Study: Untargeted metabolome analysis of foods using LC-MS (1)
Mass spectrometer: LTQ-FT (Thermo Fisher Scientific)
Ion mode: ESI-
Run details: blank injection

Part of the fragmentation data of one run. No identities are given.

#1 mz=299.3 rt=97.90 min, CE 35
[
Mz:143.1 h:4
Mz:184.9 h:5
Mz:199.2 h:6
Mz:225.2 h:6
Mz:227.3 h:6
Mz:253.4 h:43
Mz:254.4 h:19
Mz:255.4 h:20
Mz:261.8 h:4
Mz:263.3 h:23
Mz:264.0 h:8
Mz:267.1 h:5
Mz:280.3 h:11
Mz:281.3 h:100
Mz:282.1 h:11
Mz:283.3 h:11
]

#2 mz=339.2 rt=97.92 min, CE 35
[
Mz:183.1 h:14
Mz:184.0 h:9
Mz:295.2 h:18
Mz:321.6 h:100
Mz:322.4 h:19
]

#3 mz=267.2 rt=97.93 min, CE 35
[
Mz:223.2 h:8
Mz:239.3 h:10
Mz:249.3 h:100
]

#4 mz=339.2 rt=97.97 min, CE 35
[
Mz:128.9 h:3
Mz:183.1 h:100
Mz:184.0 h:14
Mz:197.1 h:6
Mz:225.0 h:5
Mz:271.3 h:5
Mz:275.4 h:10
Mz:295.1 h:7
Mz:321.3 h:88
Mz:322.0 h:4
Mz:323.2 h:13
Mz:339.4 h:5
]

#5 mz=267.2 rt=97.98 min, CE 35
[
Mz:223.2 h:14
Mz:225.1 h:4
Mz:239.3 h:5
Mz:249.2 h:100
]

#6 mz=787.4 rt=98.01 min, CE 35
[
Mz:454.3 h:15
Mz:455.4 h:16
Mz:456.2 h:100
Mz:457.3 h:37
Mz:733.3 h:4
Mz:743.8 h:3
Mz:748.6 h:11
Mz:749.6 h:6
Mz:750.5 h:8
Mz:751.4 h:10
Mz:769.3 h:8
]

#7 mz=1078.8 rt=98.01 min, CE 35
[
Mz:712.8 h:5
Mz:748.6 h:24
Mz:749.5 h:58
Mz:750.5 h:100
Mz:926.4 h:4
]

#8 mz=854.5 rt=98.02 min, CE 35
[
Mz:424.3 h:5
Mz:478.6 h:8
Mz:479.4 h:7
Mz:524.2 h:15
Mz:525.1 h:13
Mz:554.5 h:6
Mz:556.3 h:3
Mz:573.5 h:4
Mz:711.6 h:3
Mz:758.4 h:7
Mz:759.6 h:7
Mz:801.8 h:3
Mz:808.4 h:55
Mz:809.5 h:100
Mz:811.3 h:6
Mz:818.6 h:11
Mz:837.1 h:6
]

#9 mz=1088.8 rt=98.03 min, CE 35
[
Mz:333.5 h:5
Mz:457.2 h:4
Mz:502.4 h:13
Mz:713.4 h:16
Mz:741.8 h:18
Mz:758.5 h:20
Mz:759.8 h:8
Mz:786.9 h:12
Mz:788.5 h:15
Mz:790.1 h:4
Mz:790.8 h:4
Mz:805.2 h:5
Mz:834.9 h:5
Mz:835.5 h:8
Mz:977.0 h:5
Mz:981.0 h:6
Mz:1021.5 h:8
Mz:1031.4 h:10
Mz:1042.4 h:13
Mz:1043.6 h:100
Mz:1074.8 h:25
Mz:1088.9 h:6
]

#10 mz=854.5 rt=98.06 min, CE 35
[
Mz:477.7 h:4
Mz:478.4 h:5
Mz:479.3 h:4
Mz:480.3 h:4
Mz:516.3 h:3
Mz:524.3 h:22
Mz:556.3 h:5
Mz:715.9 h:3
Mz:740.6 h:4
Mz:758.6 h:16
Mz:759.6 h:6
Mz:808.4 h:87
Mz:809.5 h:100
Mz:825.9 h:5
Mz:837.6 h:4
]

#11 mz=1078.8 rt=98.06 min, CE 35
[
Mz:748.7 h:28
Mz:749.6 h:49
Mz:750.6 h:100
Mz:1062.5 h:3
]

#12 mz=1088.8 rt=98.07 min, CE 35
[
Mz:490.5 h:21
Mz:531.9 h:6
Mz:536.6 h:9
Mz:553.4 h:8
Mz:571.2 h:5
Mz:712.5 h:11
Mz:740.5 h:16
Mz:757.8 h:14
Mz:758.5 h:22
Mz:759.4 h:7
Mz:790.7 h:16
Mz:797.6 h:4
Mz:803.8 h:4
Mz:841.6 h:13
Mz:927.2 h:12
Mz:962.7 h:5
Mz:1000.3 h:7
Mz:1004.6 h:23
Mz:1042.8 h:87
Mz:1043.7 h:100
Mz:1053.7 h:8
Mz:1071.5 h:23
]

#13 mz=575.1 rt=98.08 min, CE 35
[
Mz:243.9 h:16
Mz:244.9 h:3
Mz:457.2 h:6
Mz:475.3 h:3
Mz:478.3 h:30
Mz:500.4 h:4
Mz:501.3 h:21
Mz:519.4 h:5
Mz:520.4 h:9
Mz:528.3 h:4
Mz:529.0 h:7
Mz:530.7 h:39
Mz:531.3 h:100
Mz:538.1 h:4
Mz:556.2 h:23
Mz:557.3 h:9
]

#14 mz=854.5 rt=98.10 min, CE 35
[
Mz:478.3 h:4
Mz:479.2 h:4
Mz:506.3 h:6
Mz:507.0 h:6
Mz:524.2 h:27
Mz:525.2 h:8
Mz:551.7 h:4
Mz:556.5 h:11
Mz:665.2 h:4
Mz:741.6 h:7
Mz:759.4 h:4
Mz:770.8 h:4
Mz:774.3 h:4
Mz:796.9 h:4
Mz:806.9 h:5
Mz:808.5 h:37
Mz:809.5 h:100
Mz:810.5 h:4
Mz:811.5 h:3
Mz:819.5 h:17
Mz:837.5 h:9
Mz:852.5 h:4
]

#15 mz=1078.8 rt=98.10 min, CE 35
[
Mz:748.6 h:40
Mz:749.5 h:44
Mz:750.6 h:100
Mz:764.4 h:11
Mz:843.8 h:8
Mz:922.5 h:7
Mz:1049.9 h:21
Mz:1062.3 h:19
Mz:1072.7 h:4
]

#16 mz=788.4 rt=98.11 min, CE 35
[
Mz:285.4 h:4
Mz:333.2 h:7
Mz:454.3 h:4
Mz:455.2 h:5
Mz:456.3 h:100
Mz:457.3 h:79
Mz:458.3 h:50
Mz:510.4 h:3
Mz:623.5 h:5
Mz:742.1 h:12
Mz:742.8 h:5
Mz:744.4 h:11
Mz:749.9 h:9
Mz:750.7 h:17
Mz:751.6 h:11
Mz:752.6 h:6
Mz:758.1 h:3
Mz:769.7 h:8
Mz:770.4 h:8
]

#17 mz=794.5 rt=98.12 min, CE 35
[
Mz:225.1 h:3
Mz:450.5 h:4
Mz:464.5 h:8
Mz:477.4 h:4
Mz:496.4 h:4
Mz:731.1 h:12
Mz:748.5 h:45
Mz:749.6 h:100
Mz:759.1 h:3
Mz:776.7 h:5
Mz:777.5 h:7
Mz:778.3 h:8
]

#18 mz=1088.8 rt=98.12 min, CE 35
[
Mz:457.1 h:59
Mz:477.4 h:17
Mz:608.5 h:26
Mz:726.6 h:32
Mz:741.6 h:45
Mz:758.4 h:71
Mz:790.5 h:73
Mz:791.8 h:48
Mz:835.5 h:60
Mz:837.5 h:29
Mz:954.6 h:100
Mz:973.3 h:35
Mz:984.8 h:59
Mz:987.9 h:70
Mz:1010.9 h:51
Mz:1035.2 h:66
Mz:1043.9 h:63
Mz:1045.6 h:63
Mz:1070.7 h:27
Mz:1072.2 h:19
]

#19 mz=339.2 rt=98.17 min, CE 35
[
Mz:170.0 h:4
Mz:183.0 h:100
Mz:184.0 h:9
Mz:197.0 h:8
Mz:211.1 h:5
Mz:253.0 h:4
Mz:271.2 h:6
Mz:275.3 h:17
Mz:279.2 h:4
Mz:295.2 h:10
Mz:297.1 h:3
Mz:311.4 h:6
Mz:321.2 h:91
Mz:322.0 h:8
Mz:323.3 h:16
Mz:339.2 h:6
]

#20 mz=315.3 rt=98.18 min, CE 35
[
Mz:224.8 h:3
Mz:253.3 h:93
Mz:255.3 h:7
Mz:271.1 h:10
Mz:297.3 h:100
]

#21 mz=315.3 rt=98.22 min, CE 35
[
Mz:253.4 h:97
Mz:271.2 h:7
Mz:297.3 h:100
Mz:299.2 h:4
]

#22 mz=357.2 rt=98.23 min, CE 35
[
Mz:171.0 h:4
Mz:185.1 h:3
Mz:187.1 h:4
Mz:201.0 h:6
Mz:299.4 h:5
Mz:313.2 h:4
Mz:321.4 h:3
Mz:339.2 h:100
Mz:341.3 h:25
]

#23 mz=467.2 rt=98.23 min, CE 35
[
Mz:449.3 h:100
Mz:450.4 h:29
]

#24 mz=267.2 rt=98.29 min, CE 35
[
Mz:223.1 h:8
Mz:225.2 h:4
Mz:239.2 h:3
Mz:249.2 h:100
]

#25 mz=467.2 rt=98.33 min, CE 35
[
Mz:449.3 h:100
Mz:450.4 h:27
Mz:451.4 h:4
Mz:452.5 h:3
]

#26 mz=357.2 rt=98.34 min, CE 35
[
Mz:185.0 h:4
Mz:263.2 h:4
Mz:295.1 h:4
Mz:297.3 h:7
Mz:313.2 h:5
Mz:315.4 h:4
Mz:323.4 h:4
Mz:325.3 h:4
Mz:339.2 h:100
Mz:340.6 h:3
Mz:341.3 h:29
]

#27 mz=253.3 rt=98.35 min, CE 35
[
Mz:92.9 h:6
Mz:126.0 h:3
Mz:130.9 h:4
Mz:181.4 h:3
Mz:191.4 h:4
Mz:197.1 h:9
Mz:209.2 h:18
Mz:211.5 h:4
Mz:223.3 h:10
Mz:225.3 h:51
Mz:235.2 h:46
Mz:235.8 h:9
Mz:237.1 h:100
]

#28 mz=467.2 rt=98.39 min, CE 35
[
Mz:449.3 h:100
Mz:450.4 h:33
]

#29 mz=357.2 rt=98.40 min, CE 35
[
Mz:171.2 h:3
Mz:201.1 h:6
Mz:257.3 h:5
Mz:263.4 h:3
Mz:299.2 h:3
Mz:313.2 h:4
Mz:314.3 h:3
Mz:323.3 h:7
Mz:325.2 h:4
Mz:339.3 h:100
Mz:341.3 h:39
]

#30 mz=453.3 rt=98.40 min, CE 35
[
Mz:407.4 h:100
Mz:408.6 h:4
Mz:435.3 h:15
]

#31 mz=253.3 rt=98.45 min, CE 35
[
Mz:93.2 h:4
Mz:180.9 h:3
Mz:193.3 h:11
Mz:195.3 h:6
Mz:207.2 h:4
Mz:209.2 h:64
Mz:210.3 h:3
Mz:211.0 h:11
Mz:214.8 h:4
Mz:216.8 h:3
Mz:223.4 h:4
Mz:225.3 h:54
Mz:226.1 h:4
Mz:235.1 h:100
Mz:236.0 h:6
Mz:237.2 h:75
]

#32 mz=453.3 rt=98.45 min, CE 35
[
Mz:407.3 h:100
Mz:409.1 h:5
Mz:435.2 h:11
]

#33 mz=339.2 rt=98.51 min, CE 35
[
Mz:170.0 h:5
Mz:183.0 h:74
Mz:184.0 h:9
Mz:197.2 h:8
Mz:198.1 h:4
Mz:239.1 h:7
Mz:239.9 h:3
Mz:263.0 h:3
Mz:271.3 h:4
Mz:275.4 h:9
Mz:295.1 h:17
Mz:311.3 h:7
Mz:321.3 h:100
Mz:323.3 h:14
Mz:339.3 h:11
]

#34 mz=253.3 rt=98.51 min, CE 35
[
Mz:83.1 h:4
Mz:85.0 h:7
Mz:87.1 h:8
Mz:93.1 h:5
Mz:97.1 h:6
Mz:167.2 h:4
Mz:169.1 h:7
Mz:170.9 h:5
Mz:176.8 h:3
Mz:179.1 h:4
Mz:181.1 h:5
Mz:183.1 h:4
Mz:193.1 h:14
Mz:195.2 h:4
Mz:197.3 h:10
Mz:209.2 h:60
Mz:216.9 h:4
Mz:223.5 h:17
Mz:225.3 h:87
Mz:235.1 h:73
Mz:237.3 h:100
Mz:238.0 h:11
]

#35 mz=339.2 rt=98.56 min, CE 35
[
Mz:170.0 h:8
Mz:183.0 h:93
Mz:183.9 h:15
Mz:197.0 h:6
Mz:225.2 h:3
Mz:245.4 h:3
Mz:271.3 h:5
Mz:275.3 h:4
Mz:277.5 h:3
Mz:283.2 h:3
Mz:295.2 h:5
Mz:311.2 h:7
Mz:321.3 h:100
Mz:322.4 h:7
Mz:323.3 h:10
Mz:339.2 h:9
]

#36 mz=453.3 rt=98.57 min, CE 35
[
Mz:407.4 h:100
Mz:434.3 h:4
Mz:435.0 h:7
Mz:435.6 h:4
]

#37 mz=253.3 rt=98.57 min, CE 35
[
Mz:93.1 h:4
Mz:136.4 h:3
Mz:150.9 h:4
Mz:153.3 h:3
Mz:179.2 h:4
Mz:181.1 h:6
Mz:192.9 h:5
Mz:195.4 h:7
Mz:197.3 h:7
Mz:209.2 h:20
Mz:214.9 h:4
Mz:225.3 h:46
Mz:235.1 h:38
Mz:237.3 h:100
]

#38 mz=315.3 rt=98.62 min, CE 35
[
Mz:253.3 h:100
Mz:271.1 h:3
Mz:281.4 h:3
Mz:297.2 h:82
]

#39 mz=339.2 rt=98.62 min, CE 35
[
Mz:183.0 h:82
Mz:184.0 h:13
Mz:197.1 h:6
Mz:211.2 h:3
Mz:225.1 h:3
Mz:239.2 h:4
Mz:271.3 h:4
Mz:275.3 h:7
Mz:295.2 h:9
Mz:321.2 h:100
Mz:323.3 h:19
Mz:339.4 h:11
]

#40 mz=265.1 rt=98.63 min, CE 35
[
Mz:96.9 h:100
Mz:197.3 h:5
Mz:223.2 h:5
Mz:247.2 h:8
]

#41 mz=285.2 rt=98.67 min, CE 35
[
Mz:225.2 h:4
Mz:239.4 h:11
Mz:241.2 h:10
Mz:267.1 h:100
Mz:268.1 h:13
Mz:269.1 h:7
]

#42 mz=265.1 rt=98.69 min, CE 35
[
Mz:96.8 h:100
Mz:197.1 h:6
Mz:203.1 h:3
Mz:209.1 h:3
Mz:221.1 h:6
Mz:237.2 h:9
Mz:245.2 h:3
Mz:247.1 h:10
]

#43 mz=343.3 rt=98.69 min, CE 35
[
Mz:280.4 h:4
Mz:285.1 h:3
Mz:298.8 h:12
Mz:299.4 h:8
Mz:311.3 h:10
Mz:325.4 h:100
Mz:327.3 h:4
]

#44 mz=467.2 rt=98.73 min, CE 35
[
Mz:448.3 h:4
Mz:449.3 h:100
Mz:450.3 h:33
Mz:451.5 h:4
Mz:452.3 h:3
]

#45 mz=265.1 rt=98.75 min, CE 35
[
Mz:96.8 h:100
Mz:177.1 h:3
Mz:221.1 h:4
Mz:223.4 h:4
Mz:224.8 h:5
Mz:237.2 h:6
Mz:247.0 h:8
]

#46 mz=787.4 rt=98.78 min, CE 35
[
Mz:441.2 h:4
Mz:454.2 h:11
Mz:455.4 h:15
Mz:456.2 h:100
Mz:457.3 h:17
Mz:741.4 h:4
Mz:748.5 h:7
Mz:749.7 h:7
Mz:750.6 h:9
Mz:751.7 h:8
Mz:769.1 h:4
]

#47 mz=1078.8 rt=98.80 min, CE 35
[
Mz:748.5 h:43
Mz:749.5 h:100
Mz:750.6 h:80
Mz:1037.7 h:3
]

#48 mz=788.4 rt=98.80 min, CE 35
[
Mz:441.4 h:4
Mz:442.3 h:4
Mz:454.1 h:7
Mz:455.2 h:14
Mz:456.2 h:97
Mz:457.2 h:100
Mz:458.2 h:92
Mz:503.4 h:4
Mz:730.6 h:4
Mz:741.8 h:9
Mz:742.5 h:55
Mz:744.0 h:4
Mz:749.4 h:16
Mz:750.5 h:20
Mz:751.6 h:32
Mz:752.5 h:8
Mz:770.6 h:6
Mz:773.6 h:8
Mz:777.3 h:4
]

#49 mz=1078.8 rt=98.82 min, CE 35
[
Mz:748.6 h:53
Mz:749.5 h:100
Mz:750.5 h:79
]

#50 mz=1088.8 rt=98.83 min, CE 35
[
Mz:481.4 h:8
Mz:517.5 h:20
Mz:539.6 h:8
Mz:712.4 h:6
Mz:713.6 h:17
Mz:740.5 h:8
Mz:741.2 h:9
Mz:758.4 h:24
Mz:759.4 h:31
Mz:789.6 h:9
Mz:836.5 h:4
Mz:837.1 h:10
Mz:858.0 h:5
Mz:1005.7 h:6
Mz:1021.2 h:6
Mz:1028.4 h:7
Mz:1042.6 h:100
Mz:1043.8 h:89
Mz:1052.8 h:5
Mz:1070.7 h:9
Mz:1071.9 h:18
Mz:1089.0 h:8
]

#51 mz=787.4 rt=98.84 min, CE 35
[
Mz:441.3 h:4
Mz:454.2 h:11
Mz:455.4 h:17
Mz:456.3 h:100
Mz:457.2 h:38
Mz:748.5 h:6
Mz:749.6 h:4
Mz:750.5 h:13
Mz:751.6 h:12
Mz:769.6 h:3
]

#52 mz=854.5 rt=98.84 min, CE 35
[
Mz:328.2 h:4
Mz:478.3 h:21
Mz:507.2 h:4
Mz:524.4 h:12
Mz:525.2 h:18
Mz:701.9 h:4
Mz:758.7 h:4
Mz:759.4 h:15
Mz:808.6 h:65
Mz:809.5 h:100
Mz:816.4 h:4
Mz:818.6 h:15
Mz:819.3 h:5
Mz:837.6 h:10
]

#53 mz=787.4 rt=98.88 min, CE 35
[
Mz:454.2 h:9
Mz:455.5 h:18
Mz:456.2 h:100
Mz:457.3 h:34
Mz:740.5 h:3
Mz:748.5 h:10
Mz:749.4 h:10
Mz:750.6 h:5
Mz:751.5 h:5
Mz:769.2 h:5
Mz:773.4 h:3
]

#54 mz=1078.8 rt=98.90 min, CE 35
[
Mz:748.5 h:51
Mz:749.5 h:100
Mz:750.6 h:90
Mz:1065.6 h:3
]

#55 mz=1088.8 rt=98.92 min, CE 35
[
Mz:544.6 h:4
Mz:712.7 h:11
Mz:713.6 h:10
Mz:729.2 h:4
Mz:740.5 h:11
Mz:741.5 h:5
Mz:758.5 h:35
Mz:759.6 h:7
Mz:777.4 h:4
Mz:778.6 h:5
Mz:789.0 h:5
Mz:789.7 h:7
Mz:822.8 h:5
Mz:835.7 h:5
Mz:948.8 h:3
Mz:1042.6 h:100
Mz:1043.7 h:36
Mz:1066.3 h:5
Mz:1071.1 h:3
Mz:1079.0 h:7
Mz:1088.7 h:5
]

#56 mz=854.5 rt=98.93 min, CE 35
[
Mz:478.4 h:11
Mz:523.5 h:5
Mz:524.2 h:21
Mz:525.1 h:9
Mz:555.2 h:5
Mz:556.3 h:3
Mz:758.3 h:16
Mz:759.5 h:13
Mz:808.4 h:100
Mz:809.5 h:99
Mz:818.3 h:3
Mz:819.3 h:6
Mz:836.4 h:3
Mz:837.1 h:6
]

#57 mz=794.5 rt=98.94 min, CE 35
[
Mz:464.2 h:6
Mz:495.2 h:8
Mz:748.7 h:70
Mz:749.5 h:100
Mz:777.3 h:4
]

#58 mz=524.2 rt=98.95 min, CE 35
[
Mz:478.2 h:100
Mz:480.3 h:7
Mz:505.7 h:3
Mz:506.4 h:9
Mz:507.5 h:3
]

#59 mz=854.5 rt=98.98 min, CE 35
[
Mz:478.5 h:11
Mz:506.3 h:3
Mz:524.2 h:16
Mz:525.2 h:15
Mz:555.3 h:14
Mz:587.1 h:5
Mz:625.7 h:3
Mz:698.0 h:4
Mz:756.1 h:3
Mz:758.2 h:3
Mz:759.6 h:14
Mz:766.2 h:4
Mz:808.4 h:40
Mz:809.6 h:100
Mz:819.6 h:11
Mz:837.9 h:3
]

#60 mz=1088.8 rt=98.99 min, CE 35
[
Mz:439.7 h:9
Mz:571.0 h:6
Mz:599.2 h:13
Mz:613.5 h:10
Mz:722.5 h:6
Mz:727.8 h:52
Mz:758.4 h:22
Mz:759.6 h:72
Mz:789.6 h:54
Mz:837.0 h:11
Mz:863.8 h:12
Mz:924.0 h:8
Mz:943.6 h:6
Mz:1027.4 h:15
Mz:1031.8 h:6
Mz:1043.2 h:93
Mz:1043.8 h:4
Mz:1053.3 h:38
Mz:1071.6 h:100
Mz:1074.8 h:9
]

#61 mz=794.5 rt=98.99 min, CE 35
[
Mz:334.3 h:4
Mz:421.3 h:6
Mz:430.6 h:6
Mz:464.5 h:10
Mz:495.6 h:6
Mz:496.5 h:7
Mz:647.5 h:4
Mz:705.6 h:7
Mz:714.3 h:4
Mz:728.0 h:7
Mz:731.1 h:6
Mz:748.6 h:85
Mz:749.6 h:100
Mz:759.7 h:7
Mz:778.7 h:4
]

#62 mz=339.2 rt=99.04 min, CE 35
[
Mz:129.1 h:4
Mz:169.9 h:12
Mz:183.0 h:93
Mz:183.9 h:20
Mz:197.0 h:12
Mz:211.0 h:4
Mz:239.1 h:4
Mz:253.2 h:5
Mz:275.3 h:6
Mz:279.3 h:7
Mz:295.2 h:16
Mz:321.3 h:100
Mz:322.1 h:4
Mz:323.3 h:11
Mz:339.4 h:13
]

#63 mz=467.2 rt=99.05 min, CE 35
[
Mz:449.3 h:100
Mz:450.4 h:26
Mz:451.4 h:4
]
